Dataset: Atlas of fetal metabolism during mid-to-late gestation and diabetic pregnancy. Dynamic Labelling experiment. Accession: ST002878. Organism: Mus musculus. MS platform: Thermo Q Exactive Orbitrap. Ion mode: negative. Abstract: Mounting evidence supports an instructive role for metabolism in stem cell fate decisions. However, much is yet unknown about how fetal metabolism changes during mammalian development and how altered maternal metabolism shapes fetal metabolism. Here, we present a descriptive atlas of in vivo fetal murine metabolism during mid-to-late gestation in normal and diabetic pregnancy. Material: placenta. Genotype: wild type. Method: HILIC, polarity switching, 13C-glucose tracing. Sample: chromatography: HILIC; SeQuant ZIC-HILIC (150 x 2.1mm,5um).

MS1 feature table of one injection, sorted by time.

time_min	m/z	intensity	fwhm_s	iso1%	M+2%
23.07	163.0611	3.9e4	45	-	-
23.07	107.0238	3.6e4	109	-	-
23.07	380.8615	3.3e4	19	-	-
23.07	175.0613	2.9e4	29	-	-
23.07	210.9306	2.9e4	19	-	-
23.07	140.9849	2.8e4	29	-	-
23.07	162.0659	2.6e4	56	-	-
23.07	124.0502	2.5e4	172	-	-
23.07	176.8942	2.4e4	23	-	-
23.07	133.0394	2.4e4	29	-	-
23.07	420.8540	2.3e4	19	-	-
23.07	160.0503	2.2e4	36	-	-
23.07	146.0346	2.0e4	82	-	-
23.07	116.0240	1.5e4	49	-	-
23.07	202.0721	1.4e4	86	-	-
23.07	585.9390	1.2e4	43	-	-
23.12	336.3264	2.7e5	13	25	-
23.12	484.8783	1.0e5	29	27	18
23.12	235.1806	1.0e5	13	-	-
23.12	107.0350	1.0e5	52	-	-
23.12	331.2666	8.2e4	56	16	-
23.12	133.0645	7.1e4	16	-	-
23.12	388.8908	5.7e4	29	-	-
23.12	130.0397	5.0e4	153	-	-
23.12	184.9368	4.9e4	153	-	-
23.12	131.0352	3.7e4	19	-	-
23.12	350.8595	3.5e4	29	76	-
23.12	133.0506	3.3e4	163	-	-
23.12	274.8801	3.0e4	32	-	-
23.12	432.8976	2.8e4	52	-	-
23.12	496.8365	2.7e4	39	-	-
23.12	318.8474	2.1e4	32	-	-
23.12	144.0554	2.1e4	62	-	-
23.12	155.0005	1.8e4	49	-	-
23.12	143.9143	1.8e4	32	-	-
23.12	140.0090	1.6e4	109	-	-
23.12	108.0554	1.6e4	209	-	-
23.12	315.8476	1.6e4	36	-	-
23.12	359.8793	1.5e4	62	-	-
23.12	216.0880	1.4e4	26	-	-
23.18	136.9416	1.0e5	33	-	-
23.18	108.0204	4.9e4	19	-	-
23.18	343.0625	3.4e4	56	-	-
23.18	127.9468	2.8e4	39	-	-
23.18	411.0886	2.7e4	56	-	-
23.18	466.8677	2.7e4	23	-	-
23.18	163.0388	2.3e4	19	-	-
23.18	110.9385	1.6e4	59	-	-
23.18	354.9203	1.5e4	89	-	-
23.18	316.8465	1.4e4	33	-	-
23.18	246.0565	1.4e4	39	-	-
23.18	141.0656	1.0e4	49	-	-
23.23	163.1116	2.9e5	13	-	-
23.23	123.9007	7.8e4	32	-	-
23.23	125.8988	3.2e4	32	-	-
23.23	248.9726	3.2e4	16	-	-
23.23	183.0803	2.3e4	13	-	-
23.23	474.8409	2.2e4	29	-	-
23.23	186.9321	1.7e4	146	-	-
23.23	509.8779	1.4e4	26	-	-
23.23	414.8869	1.3e4	13	-	-
23.23	127.8960	1.3e4	23	-	-
23.23	574.8133	1.3e4	20	-	-
23.23	111.0550	1.2e4	135	-	-
23.23	556.8031	1.1e4	16	-	-
23.23	606.8632	1.1e4	20	-	-
23.23	614.8492	9.9e3	20	-	-
23.29	396.8640	5.6e4	49	28	-
23.29	510.8746	5.4e4	42	27	-
23.29	335.9012	4.9e4	86	-	-
23.29	337.8972	4.2e4	92	-	-
23.29	398.0200	3.3e4	133	-	-
23.29	588.8520	3.1e4	39	-	-
23.29	105.9346	2.3e4	39	-	-
23.29	111.9361	1.7e4	120	-	-
23.29	395.8677	1.3e4	76	-	-
23.29	234.9129	1.2e4	20	-	-
23.34	114.9349	1.6e5	59	-	-
23.34	338.8939	2.6e4	79	-	-
23.34	492.8643	1.8e4	36	-	-
23.34	414.8749	1.7e4	29	-	-
23.34	518.8473	1.7e4	103	-	-
23.34	94.9761	1.6e4	610	-	-
23.34	544.8444	1.4e4	153	-	-
23.34	174.9458	1.2e4	29	-	-
23.39	116.9331	6.7e4	59	-	-
23.39	186.5172	3.9e4	43	-	-
23.39	166.0457	2.1e4	43	-	-
23.39	292.0617	1.9e4	43	-	-
23.39	318.8867	8.6e3	143	-	-
23.45	336.8976	1.8e5	96	-	-
23.45	162.8922	1.6e4	116	-	-
23.45	132.9280	1.2e4	173	-	-
23.45	78.9577	9.7e3	26	-	-
23.50	137.9392	1.9e5	143	-	-
23.50	139.9368	2.6e4	126	-	-
23.50	187.5150	1.7e4	39	-	-
23.50	159.8926	9.1e3	86	-	-
23.61	160.8913	1.2e4	60	-	-
23.67	396.0246	7.3e4	119	-	-
23.78	440.8710	4.8e4	200	35	-
23.78	109.9407	3.8e4	139	-	-
23.78	462.9955	1.4e4	57	-	-
23.78	540.8297	1.4e4	220	-	-
23.84	464.9957	1.1e4	37	-	-
23.84	200.9107	9.3e3	30	-	-
23.89	403.0288	5.3e4	57	20	68
23.89	306.9717	4.7e4	53	-	-
23.95	308.9721	3.4e4	50	-	-
23.95	166.0462	2.1e4	106	-	-
23.95	385.0184	1.3e4	47	-	-
24.00	145.0501	2.6e4	30	-	-
24.00	124.0060	2.4e4	183	-	-
24.00	152.0374	1.3e4	63	-	-
24.00	155.0895	8.9e3	30	-	-
24.11	439.8746	2.5e4	186	-	-
24.11	157.0606	8.9e3	120	-	-
24.17	108.0204	2.9e4	167	-	-
24.17	382.9012	8.5e3	77	-	-
24.17	199.0059	8.4e3	114	-	-
24.23	180.0324	5.8e4	130	-	-
24.23	119.0336	8.8e3	43	-	-
24.28	145.0504	2.8e4	50	-	-
24.28	131.0351	2.2e4	106	-	-
24.28	216.0879	9.2e3	23	-	-
24.28	119.0601	8.4e3	24	-	-
24.39	292.2026	8.9e3	20	-	-
24.39	442.8678	8.9e3	90	-	-
24.50	483.8813	1.7e4	153	-	-
24.62	573.9812	1.1e4	193	-	-
24.62	405.9042	9.7e3	124	-	-
24.62	362.8939	8.8e3	117	-	-
24.67	141.0656	8.5e3	157	-	-
24.78	155.0895	8.8e3	87	-	-
24.84	346.9340	1.3e4	220	-	-
24.84	345.9376	9.4e3	117	-	-
24.84	409.0447	9.0e3	54	-	-
24.84	506.8600	8.8e3	30	-	-
24.89	424.9115	1.0e4	140	-	-
24.89	418.1860	8.5e3	114	-	-
25.01	303.9271	1.1e4	220	-	-
25.06	393.0312	8.7e3	70	-	-
25.11	166.0464	2.2e4	110	-	-
25.11	134.0710	8.5e3	57	-	-
25.17	172.1047	8.4e3	97	-	-
25.23	145.0502	2.9e4	54	-	-
25.28	183.0658	9.6e3	64	-	-
25.28	135.0662	9.6e3	20	-	-
25.34	119.0601	9.7e3	27	-	-
25.34	94.9824	8.4e3	103	-	-
25.39	257.2388	1.1e4	253	-	-
25.51	309.1715	8.5e3	67	-	-
25.62	394.1529	9.0e3	177	-	-
25.78	237.0760	9.3e3	157	-	-
25.95	116.0240	8.4e3	30	-	-
26.01	96.0554	1.2e4	137	-	-
26.01	240.0871	8.5e3	123	-	-
26.12	329.8951	9.9e3	137	-	-
26.23	158.0811	8.9e3	103	-	-
26.29	316.1392	9.5e3	73	-	-
26.29	183.1379	8.4e3	37	-	-
26.62	172.0966	9.3e3	47	-	-
26.67	387.0006	8.6e3	83	-	-
26.90	132.9280	8.8e3	37	-	-
27.12	212.0921	8.4e3	17	-	-
27.45	108.0554	8.5e3	53	-	-
27.67	119.0237	8.9e3	23	-	-
